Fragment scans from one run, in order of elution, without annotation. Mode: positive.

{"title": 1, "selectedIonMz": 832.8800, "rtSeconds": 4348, "productMz": [508.714,576.801,759.026,780.007,797.100,797.991,815.018,816.009], "intensity": [0.04,0.04,0.06,0.10,0.06,1.00,0.34,0.27]}

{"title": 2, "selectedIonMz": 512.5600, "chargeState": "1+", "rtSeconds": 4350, "productMz": [356.387,357.391,358.394], "intensity": [0.22,0.88,1.00]}

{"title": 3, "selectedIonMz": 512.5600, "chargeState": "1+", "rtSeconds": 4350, "productMz": [356.357,359.332,494.428,495.496], "intensity": [1.00,0.15,0.04,0.05]}

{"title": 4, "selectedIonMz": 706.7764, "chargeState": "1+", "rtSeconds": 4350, "productMz": [184.073,338.377,352.393,356.388,688.770,706.781], "intensity": [0.32,0.19,0.27,1.00,0.07,0.58]}

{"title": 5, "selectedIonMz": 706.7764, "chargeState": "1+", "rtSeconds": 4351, "productMz": [184.003,356.414,357.351,552.547,635.900,687.916,688.890,689.876], "intensity": [0.09,1.00,0.08,0.05,0.05,0.08,0.54,0.62]}

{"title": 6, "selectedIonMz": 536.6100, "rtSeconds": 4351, "productMz": [149.044,281.051,282.315,299.061,406.440,415.034,536.611], "intensity": [0.01,0.01,0.07,0.02,0.02,0.01,1.00]}

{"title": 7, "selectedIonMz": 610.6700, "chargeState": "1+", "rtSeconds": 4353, "productMz": [591.869,592.870], "intensity": [1.00,0.14]}

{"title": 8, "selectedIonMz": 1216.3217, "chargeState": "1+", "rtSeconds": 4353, "productMz": [296.330,324.362,352.392,580.637,590.659,608.668,636.699], "intensity": [0.12,0.09,0.17,0.54,0.07,1.00,0.60]}

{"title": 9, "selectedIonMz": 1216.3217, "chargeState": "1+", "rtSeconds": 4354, "productMz": [580.755,608.901,636.804], "intensity": [0.56,1.00,0.68]}

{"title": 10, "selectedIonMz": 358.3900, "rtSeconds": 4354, "productMz": [113.098,114.156,136.146,137.985,161.175,175.004,184.991,189.107,223.256,252.150,253.250,260.300,282.211,286.329,296.328,296.931,309.339,322.294,323.177,325.291,341.869,342.718], "intensity": [0.21,0.07,0.08,0.13,0.10,0.30,0.37,0.06,0.14,0.07,0.11,0.13,0.07,0.34,0.16,0.07,0.22,0.15,0.09,0.24,1.00,0.25]}

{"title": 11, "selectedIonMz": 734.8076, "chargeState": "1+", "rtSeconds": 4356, "productMz": [184.035,356.337,370.406,715.981,717.105,717.859], "intensity": [0.04,0.10,0.08,0.05,0.25,1.00]}

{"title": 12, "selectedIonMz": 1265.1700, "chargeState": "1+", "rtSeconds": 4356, "productMz": [583.747,650.939,651.955,652.799,666.950,678.694,680.674,681.803,688.897,691.000,701.162,714.868,758.511,822.203,856.231,967.371,995.400,1024.305,1037.288,1219.580,1229.579,1247.650], "intensity": [0.11,0.13,0.09,0.58,0.09,0.39,1.00,0.10,0.15,0.13,0.14,0.15,0.09,0.12,0.09,0.09,0.16,0.27,0.12,0.10,0.10,0.40]}

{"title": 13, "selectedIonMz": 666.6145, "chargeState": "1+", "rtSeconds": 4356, "productMz": [272.308,357.435,369.380,576.722,610.586,647.922,648.820,649.635], "intensity": [0.08,0.07,1.00,0.07,0.07,0.10,0.17,0.10]}

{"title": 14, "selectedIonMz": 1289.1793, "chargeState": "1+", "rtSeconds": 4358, "productMz": [536.754,638.824,650.921,660.816,666.863,678.722,680.747,686.744,700.674,704.757,711.837,712.889,723.869,728.990,745.935,951.019,1173.218,1229.281,1252.552,1253.700,1271.345,1272.425], "intensity": [0.15,0.24,0.21,0.23,0.25,0.18,0.24,0.20,0.35,0.18,0.27,0.26,0.21,0.21,0.17,0.54,0.15,0.14,0.15,0.20,1.00,0.20]}

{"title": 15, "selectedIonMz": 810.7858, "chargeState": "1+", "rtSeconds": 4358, "productMz": [139.128,145.142,149.096,151.043,155.127,168.009,175.952,184.072,199.908,225.065,226.036,256.249,338.385,410.919,468.876,484.368,508.045,517.444,572.537,708.332,773.121], "intensity": [0.17,0.16,0.33,0.17,0.17,0.14,0.18,1.00,0.19,0.16,0.18,0.15,0.20,0.20,0.22,0.23,0.21,0.47,0.18,0.16,0.19]}

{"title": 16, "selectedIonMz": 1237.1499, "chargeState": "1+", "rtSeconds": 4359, "productMz": [572.537,597.715,624.948,625.646,644.692,652.729,653.853,675.775,677.536,965.129,1038.405,1066.090,1076.148,1092.416,1097.161,1150.661,1163.344,1164.361,1178.622,1180.503,1220.330,1221.365], "intensity": [0.20,0.13,0.17,0.25,0.15,0.22,0.44,0.22,0.33,0.14,0.13,0.16,0.13,0.14,0.18,0.16,0.34,0.22,0.13,0.34,1.00,0.15]}

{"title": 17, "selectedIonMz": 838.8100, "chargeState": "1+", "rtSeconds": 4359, "productMz": [95.086,109.101,123.116,184.073,222.040,370.653,414.856,448.765,480.729,498.700,526.533,658.061,732.641,758.524,820.860,827.292], "intensity": [0.62,0.59,0.44,1.00,0.35,0.32,0.38,0.31,0.29,0.40,0.67,0.30,0.30,0.32,0.52,0.36]}

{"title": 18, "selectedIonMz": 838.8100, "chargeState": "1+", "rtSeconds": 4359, "productMz": [537.729,538.769,551.581,552.394,563.535,564.762,565.595,566.274,567.848,568.896,579.766,593.729,600.727,602.836,761.745,782.805,791.615,792.850,803.005,821.052,821.996,823.031], "intensity": [0.23,0.21,0.51,0.08,0.08,0.23,0.72,0.08,0.10,0.07,0.21,0.10,0.07,0.10,0.23,0.20,0.49,0.10,0.06,1.00,0.85,0.07]}

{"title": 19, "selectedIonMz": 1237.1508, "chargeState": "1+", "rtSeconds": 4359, "productMz": [393.127,578.893,624.767,650.582,652.800,669.905,680.955,866.960,972.020,983.680,1020.165,1036.315,1095.506,1121.166,1163.540,1181.143,1186.418,1195.836,1201.626,1205.527,1219.537,1220.703], "intensity": [0.14,0.19,0.33,0.42,0.85,0.19,0.15,0.17,0.15,0.24,0.25,0.14,0.18,0.15,0.17,0.30,0.28,0.20,0.38,0.33,1.00,0.66]}

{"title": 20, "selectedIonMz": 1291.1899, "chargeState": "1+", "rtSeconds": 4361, "productMz": [390.430,572.554,605.778,678.778,680.824,688.654,709.019,730.716,756.795,953.100,981.166,1037.177,1041.991,1051.059,1078.161,1163.717,1164.329,1177.450,1220.464,1231.656,1233.415,1273.777], "intensity": [0.24,0.19,0.42,0.58,0.23,0.24,0.55,0.24,0.18,0.17,0.23,0.23,0.17,0.20,0.30,0.21,0.25,0.24,0.19,0.16,0.24,1.00]}

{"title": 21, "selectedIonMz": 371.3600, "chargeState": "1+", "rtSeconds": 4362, "productMz": [135.118,136.152,149.148,161.206,162.155,163.161,176.200,190.131,191.190,204.154,216.170,230.254,234.241,235.230,245.248,258.271,259.234,260.285,274.289,275.256,288.283,289.269], "intensity": [0.45,0.45,0.46,0.48,0.84,0.55,0.40,0.63,0.45,0.55,0.47,0.46,0.64,0.63,0.93,0.52,0.82,0.50,0.58,0.64,0.73,1.00]}

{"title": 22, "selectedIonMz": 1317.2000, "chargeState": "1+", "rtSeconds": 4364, "productMz": [390.288,587.841,604.699,638.764,700.716,706.757,714.712,728.781,730.035,730.836,739.792,754.831,756.797,781.924,784.822,865.894,978.080,979.116,1030.960,1135.551,1257.541,1299.555], "intensity": [0.35,0.29,0.26,0.38,0.26,0.30,0.59,0.31,0.27,0.31,0.40,0.44,0.85,0.31,0.95,0.28,0.31,0.26,0.38,0.33,0.51,1.00]}

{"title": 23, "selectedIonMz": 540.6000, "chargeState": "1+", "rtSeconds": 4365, "productMz": [118.885,134.840,173.151,178.923,268.128,283.317,297.333,300.323,301.328,302.331,312.353,321.897,338.377,339.381,340.384,409.463,410.462,412.186,451.931,452.508,509.522,509.867], "intensity": [0.05,0.05,0.05,0.05,0.05,0.07,0.10,0.09,0.38,0.24,0.06,0.05,0.36,1.00,0.92,0.16,0.21,0.05,0.04,0.20,0.06,0.06]}

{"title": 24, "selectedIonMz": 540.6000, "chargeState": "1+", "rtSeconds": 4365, "productMz": [283.319,303.201,328.322,329.325,339.384,408.660,451.550,522.545,523.523], "intensity": [0.05,0.22,0.06,0.15,1.00,0.09,0.26,0.19,0.13]}

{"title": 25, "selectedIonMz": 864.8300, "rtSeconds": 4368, "productMz": [539.585,549.678,551.640,563.616,564.658,565.645,566.766,577.600,579.627,590.821,591.701,592.781,593.770,596.837,605.778,800.095,807.005,808.079,812.112,829.995,846.943,847.971], "intensity": [0.08,0.09,0.16,0.46,0.29,1.00,0.08,0.78,0.18,0.21,0.98,0.10,0.20,0.09,0.24,0.10,0.18,0.27,0.11,0.20,0.75,0.72]}

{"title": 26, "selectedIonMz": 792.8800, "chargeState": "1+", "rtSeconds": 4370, "productMz": [534.824,535.807,536.762,774.132,775.100], "intensity": [0.20,0.47,0.07,1.00,0.23]}

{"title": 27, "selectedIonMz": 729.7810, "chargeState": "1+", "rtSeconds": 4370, "productMz": [165.099,390.296,391.343,407.487,432.522,474.664,491.701,519.626,533.709,547.569,561.754,575.666,589.838,603.698,617.763,631.835,645.861,659.825,673.797,702.869,710.894,711.916], "intensity": [0.06,0.14,0.10,0.08,0.10,0.07,0.08,0.10,0.08,0.12,0.12,0.09,0.09,0.12,0.08,0.11,0.13,0.11,0.12,0.18,0.09,1.00]}

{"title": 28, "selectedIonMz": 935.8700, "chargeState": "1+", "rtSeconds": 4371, "productMz": [551.678,578.682,579.683,580.664,605.673,606.726,607.697,608.691,632.812,633.781,634.751,635.739,636.700,660.725,661.744,662.745,663.797,664.799,689.828,690.813,918.073,919.027], "intensity": [0.21,0.28,0.42,0.26,0.33,0.60,0.59,0.54,0.33,0.68,1.00,0.80,0.67,0.24,0.58,0.55,0.16,0.15,0.20,0.22,0.23,0.63]}

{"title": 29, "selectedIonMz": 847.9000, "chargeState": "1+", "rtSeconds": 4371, "productMz": [492.801,510.682,511.705,547.701,548.552,549.641,550.615,565.749,574.752,575.645,576.537,577.657,578.725,591.711,662.827,735.033,792.028,812.194,812.971,829.021,830.009,830.961], "intensity": [0.07,0.08,0.08,0.19,0.35,0.09,0.14,0.07,0.11,0.20,0.35,0.10,0.20,0.07,0.12,0.07,0.11,0.11,0.45,0.11,0.72,1.00]}

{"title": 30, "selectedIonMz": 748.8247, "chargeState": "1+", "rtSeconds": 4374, "productMz": [244.235,268.324,272.288,300.349,328.354,356.427,369.425,370.367,380.353,566.822,730.871,731.923], "intensity": [0.13,0.07,0.39,0.60,0.09,0.42,0.05,0.06,0.08,0.10,1.00,0.93]}

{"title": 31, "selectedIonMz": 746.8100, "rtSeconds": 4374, "productMz": [123.117,184.073,284.294,340.357,564.642,605.545,729.782,746.809], "intensity": [0.05,0.98,0.04,0.06,0.06,0.04,0.06,1.00]}

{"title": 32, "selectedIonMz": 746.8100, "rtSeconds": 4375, "productMz": [184.032,284.290,326.368,340.342,478.664,547.216,564.779,605.705,648.850,688.758,710.911,711.894,717.951,719.029,728.232,728.918,729.883], "intensity": [0.32,0.10,0.05,0.18,0.04,0.05,0.93,0.58,0.05,0.06,0.07,0.15,0.04,0.07,0.08,0.69,1.00]}

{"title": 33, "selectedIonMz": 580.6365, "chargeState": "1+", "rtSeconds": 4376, "productMz": [492.737,562.773,563.754], "intensity": [0.05,1.00,0.50]}

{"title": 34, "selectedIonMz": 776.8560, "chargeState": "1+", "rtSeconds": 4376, "productMz": [300.325,356.438,370.401,757.950,759.025,759.900], "intensity": [0.05,0.10,0.07,0.08,0.37,1.00]}

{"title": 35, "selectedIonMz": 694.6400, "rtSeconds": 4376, "productMz": [106.905,166.998,282.315,338.378,339.380,350.130,352.392,353.397,356.388,357.391,358.394,541.378,675.756], "intensity": [0.06,0.04,0.36,0.15,0.15,0.04,0.11,0.11,1.00,0.81,0.12,0.04,0.14]}

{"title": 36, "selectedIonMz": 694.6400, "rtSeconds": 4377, "productMz": [338.416,356.419,357.375,358.380,369.364,370.375,371.456,632.830,634.934,638.804,659.089,675.855,676.917,677.822], "intensity": [0.14,0.89,1.00,0.13,0.18,0.25,0.20,0.04,0.05,0.09,0.04,0.48,0.49,0.37]}

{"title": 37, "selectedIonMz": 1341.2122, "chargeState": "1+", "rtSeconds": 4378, "productMz": [160.891,216.062,237.026,267.040,347.295,366.285,580.223,612.808,736.639,737.635,738.642,764.665,765.666,781.691,790.870,894.639,1159.935,1163.462,1191.688,1233.577,1260.753,1297.519], "intensity": [0.05,0.05,0.05,0.06,0.05,0.05,0.05,0.06,0.26,0.36,0.29,0.74,1.00,0.25,0.41,0.06,0.08,0.05,0.08,0.09,0.06,0.11]}

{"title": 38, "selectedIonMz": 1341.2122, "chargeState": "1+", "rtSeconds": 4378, "productMz": [552.745,736.770,737.825,738.785,739.767,755.680,764.795,765.806,781.789,790.997,793.788,1324.365], "intensity": [0.06,0.13,0.30,0.21,0.12,0.05,0.64,0.77,0.21,1.00,0.05,0.13]}

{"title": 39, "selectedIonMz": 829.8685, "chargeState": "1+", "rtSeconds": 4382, "productMz": [573.679,577.640,769.998,771.992,774.008,788.071,794.062,798.082,811.975,813.060], "intensity": [0.05,0.05,0.05,0.16,0.06,0.05,0.15,0.09,1.00,0.05]}

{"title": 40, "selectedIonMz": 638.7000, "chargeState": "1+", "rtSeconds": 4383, "productMz": [324.366,325.373,619.864,620.882], "intensity": [0.07,0.08,1.00,0.21]}

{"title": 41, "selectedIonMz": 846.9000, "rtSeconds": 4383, "productMz": [547.534,549.632,573.598,575.642,577.613,590.729,601.715,610.833,661.830,733.916,794.007,812.064,828.310,829.120,830.025], "intensity": [0.25,0.11,0.06,0.24,0.11,0.04,0.05,0.07,0.07,0.10,0.04,0.19,0.06,0.49,1.00]}

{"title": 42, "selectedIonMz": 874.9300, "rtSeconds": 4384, "productMz": [549.571,550.681,551.628,575.636,576.597,577.644,601.628,603.617,605.618,638.884,822.042,839.018,840.007,857.152,857.995], "intensity": [0.05,0.07,0.05,1.00,0.04,0.31,0.27,0.62,0.05,0.09,0.07,0.05,0.58,0.38,0.56]}

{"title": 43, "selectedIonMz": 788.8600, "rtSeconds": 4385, "productMz": [184.052,452.477,520.584,552.760,576.892,603.763,662.907,690.972,704.982,728.893,730.920,732.049,732.976,746.020,747.041,753.084,754.002,755.041,756.830,770.007,771.019,771.986], "intensity": [0.40,0.05,0.08,0.15,0.05,0.09,0.06,0.40,0.08,0.06,0.11,0.05,0.07,0.05,0.06,0.09,0.34,0.06,0.06,0.26,1.00,1.00]}

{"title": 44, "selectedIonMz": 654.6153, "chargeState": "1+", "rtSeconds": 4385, "productMz": [311.316,366.322,531.559,594.733,596.555,598.706,620.491,633.966,635.748,636.701,637.665], "intensity": [0.09,0.06,0.06,0.06,0.14,0.07,0.07,0.07,0.45,1.00,0.28]}

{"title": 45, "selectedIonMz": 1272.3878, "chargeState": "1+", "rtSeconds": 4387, "productMz": [296.330,324.361,352.393,590.657,608.668,636.700,646.721,664.731], "intensity": [0.10,0.04,0.31,0.07,0.91,0.48,0.08,1.00]}

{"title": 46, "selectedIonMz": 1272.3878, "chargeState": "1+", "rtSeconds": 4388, "productMz": [608.789,609.430,636.831,664.831,665.563], "intensity": [0.80,0.05,0.45,1.00,0.05]}

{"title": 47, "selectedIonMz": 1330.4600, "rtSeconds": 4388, "productMz": [665.046,665.923,666.820], "intensity": [0.65,1.00,0.41]}

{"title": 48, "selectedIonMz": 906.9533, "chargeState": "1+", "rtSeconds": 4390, "productMz": [523.580,551.681,577.646,578.791,579.717,604.694,605.678,606.685,607.672,608.525,625.588,632.727,633.696,635.552,661.882,889.049,889.993], "intensity": [0.05,0.09,0.12,0.05,0.17,0.12,1.00,0.24,0.57,0.04,0.08,0.06,0.36,0.06,0.06,0.08,0.19]}

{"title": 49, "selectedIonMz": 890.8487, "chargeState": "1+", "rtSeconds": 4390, "productMz": [537.748,551.583,563.707,577.696,589.758,590.892,591.763,594.858,603.688,604.665,605.684,606.928,617.749,619.781,631.800,645.802,835.990,838.077,855.998,872.147,873.097,873.987], "intensity": [0.06,0.05,0.23,0.09,0.13,0.07,0.81,0.06,0.17,0.04,0.13,0.07,0.30,0.06,0.10,0.05,0.07,0.13,0.29,0.35,0.45,1.00]}

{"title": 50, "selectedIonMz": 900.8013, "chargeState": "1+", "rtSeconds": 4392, "productMz": [577.635,601.606,603.622,664.845,882.125,883.069,883.931], "intensity": [0.04,0.08,0.06,1.00,0.04,0.08,0.07]}

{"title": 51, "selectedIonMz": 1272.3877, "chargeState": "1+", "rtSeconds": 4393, "productMz": [352.392,353.397,608.668,609.672,610.676,636.700,637.703,638.706,664.730,665.734,666.738], "intensity": [0.05,0.04,0.50,0.89,0.40,0.09,0.16,0.10,0.48,1.00,0.54]}

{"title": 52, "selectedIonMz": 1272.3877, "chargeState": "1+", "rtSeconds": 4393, "productMz": [608.806,609.782,610.779,636.822,637.819,638.867,664.873,665.874,666.838], "intensity": [0.46,0.83,0.38,0.09,0.14,0.07,0.46,1.00,0.53]}

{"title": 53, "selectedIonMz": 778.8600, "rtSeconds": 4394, "productMz": [300.363,371.396,372.413,734.854,743.770,760.146,761.239,761.980], "intensity": [0.07,0.05,0.04,0.05,0.15,0.10,0.46,1.00]}

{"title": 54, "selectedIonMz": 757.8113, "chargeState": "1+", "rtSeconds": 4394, "productMz": [281.239,365.453,407.492,449.537,477.549,516.809,519.695,533.731,547.717,561.801,575.606,589.787,603.787,617.767,631.870,645.952,659.953,673.952,687.964,701.931,739.928,740.946], "intensity": [0.06,0.07,0.05,0.07,0.08,0.05,0.07,0.10,0.11,0.10,0.10,0.08,0.12,0.09,0.11,0.10,0.07,0.09,0.07,0.06,1.00,0.08]}

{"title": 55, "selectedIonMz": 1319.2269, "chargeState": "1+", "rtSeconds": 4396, "productMz": [632.883,707.738,709.671,715.185,716.863,737.966,739.911,743.266,758.970,785.719,815.857,960.195,1053.023,1169.542,1189.490,1203.687,1257.542,1258.470,1262.552,1286.354,1301.953,1302.814], "intensity": [0.25,0.22,0.28,0.18,0.21,0.23,0.40,0.14,0.16,0.16,0.19,0.17,0.17,0.16,0.17,0.20,0.21,0.19,0.52,0.22,0.16,1.00]}

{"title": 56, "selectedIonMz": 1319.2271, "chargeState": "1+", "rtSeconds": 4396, "productMz": [448.478,580.011,653.753,666.972,680.765,707.745,708.946,711.774,714.925,734.745,742.652,916.954,981.144,1050.957,1065.338,1245.275,1261.580,1270.616,1284.573,1299.322,1300.474,1301.525], "intensity": [0.24,0.11,0.14,0.14,0.40,0.17,0.60,0.15,0.10,0.23,0.24,0.11,0.12,0.13,0.14,0.11,0.25,0.11,0.13,0.11,0.19,1.00]}

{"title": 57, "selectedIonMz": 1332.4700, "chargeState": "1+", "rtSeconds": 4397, "productMz": [352.393,353.397,354.399,647.726,648.725,649.736,664.731,665.734,666.738,667.741,668.742], "intensity": [0.15,0.21,0.13,0.06,0.06,0.07,0.15,0.63,1.00,0.66,0.14]}

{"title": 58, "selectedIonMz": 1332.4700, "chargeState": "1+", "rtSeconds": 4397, "productMz": [664.873,665.918,666.883,667.875,668.865], "intensity": [0.17,0.71,1.00,0.62,0.15]}

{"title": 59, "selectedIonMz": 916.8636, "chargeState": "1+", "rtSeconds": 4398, "productMz": [323.363,561.651,563.662,589.758,591.793,592.745,594.885,603.650,617.689,631.829,643.799,648.671,650.823,657.803,658.882,659.797,660.954,882.138,898.138,899.117,900.071,901.180], "intensity": [0.16,0.08,0.22,0.13,0.18,0.09,0.13,0.11,0.48,0.08,0.16,0.05,0.06,0.07,0.10,0.18,0.06,0.11,0.25,0.82,1.00,0.06]}

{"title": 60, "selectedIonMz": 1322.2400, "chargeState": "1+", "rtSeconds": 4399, "productMz": [664.773,681.938,709.986,712.530,720.952,734.717,735.969,736.871,737.765,745.868,764.939,1035.086,1086.873,1138.610,1170.213,1189.306,1248.520,1264.645,1266.400,1270.936,1286.509,1304.730], "intensity": [0.13,0.12,0.15,0.10,0.14,0.20,0.07,0.78,1.00,0.09,0.24,0.11,0.12,0.11,0.08,0.08,0.13,0.12,0.10,0.09,0.08,0.51]}

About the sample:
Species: Homo sapiens
Acquired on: LTQ Orbitrap Velos
This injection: method: lipidomics LC-MS/MS positive mode, HSS T3 column, LTQ Orbitrap Velos; treatment: mock infection; time: 48 h; material: primary human airway epithelial cells
Dataset: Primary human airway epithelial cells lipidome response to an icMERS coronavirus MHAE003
